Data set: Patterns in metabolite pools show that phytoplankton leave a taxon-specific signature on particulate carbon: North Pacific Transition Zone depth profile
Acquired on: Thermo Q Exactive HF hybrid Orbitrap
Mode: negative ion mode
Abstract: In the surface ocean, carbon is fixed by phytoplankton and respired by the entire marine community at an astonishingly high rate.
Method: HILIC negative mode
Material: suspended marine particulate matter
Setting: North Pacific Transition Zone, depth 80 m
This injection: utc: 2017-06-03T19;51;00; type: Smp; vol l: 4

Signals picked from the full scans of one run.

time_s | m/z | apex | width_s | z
659 | 693.337 | 2.1e5 | 15 | 1
659 | 110.916 | 1.8e5 | 30 | -
659 | 785.005 | 1.7e5 | 18 | -
659 | 677.001 | 1.5e5 | 18 | -
659 | 516.660 | 1.4e5 | 12 | -
659 | 515.328 | 1.1e5 | 8 | 1
659 | 641.665 | 1.0e5 | 11 | -
659 | 428.986 | 9.4e4 | 16 | -
659 | 443.326 | 8.1e4 | 5 | -
659 | 639.668 | 6.6e4 | 18 | -
659 | 443.991 | 6.4e4 | 9 | -
659 | 502.320 | 5.7e4 | 13 | -
659 | 835.510 | 4.8e4 | 13 | -
659 | 821.672 | 4.7e4 | 8 | -
659 | 643.663 | 4.5e4 | 13 | -
659 | 391.654 | 3.9e4 | 11 | -
659 | 130.860 | 3.8e4 | 15 | -
659 | 356.484 | 3.6e4 | 18 | -
659 | 247.981 | 3.2e4 | 19 | -
659 | 392.986 | 2.8e4 | 10 | -
659 | 448.651 | 2.8e4 | 7 | -
659 | 93.922 | 2.6e4 | 11 | -
659 | 463.490 | 2.5e4 | 19 | -
660 | 357.982 | 3.6e5 | 25 | -
660 | 463.989 | 3.0e5 | 25 | -
660 | 730.004 | 1.2e5 | 18 | -
660 | 446.654 | 1.1e5 | 10 | -
660 | 764.674 | 1.1e5 | 11 | -
660 | 765.340 | 9.4e4 | 18 | -
660 | 840.670 | 9.1e4 | 10 | -
660 | 661.331 | 8.9e4 | 9 | -
660 | 439.485 | 7.9e4 | 8 | -
660 | 640.334 | 7.8e4 | 14 | -
660 | 800.675 | 7.6e4 | 7 | -
660 | 588.662 | 7.3e4 | 10 | -
660 | 804.004 | 6.8e4 | 18 | -
660 | 274.483 | 6.0e4 | 18 | -
660 | 842.002 | 5.3e4 | 18 | -
660 | 129.940 | 4.4e4 | 18 | -
660 | 732.999 | 4.0e4 | 26 | 3
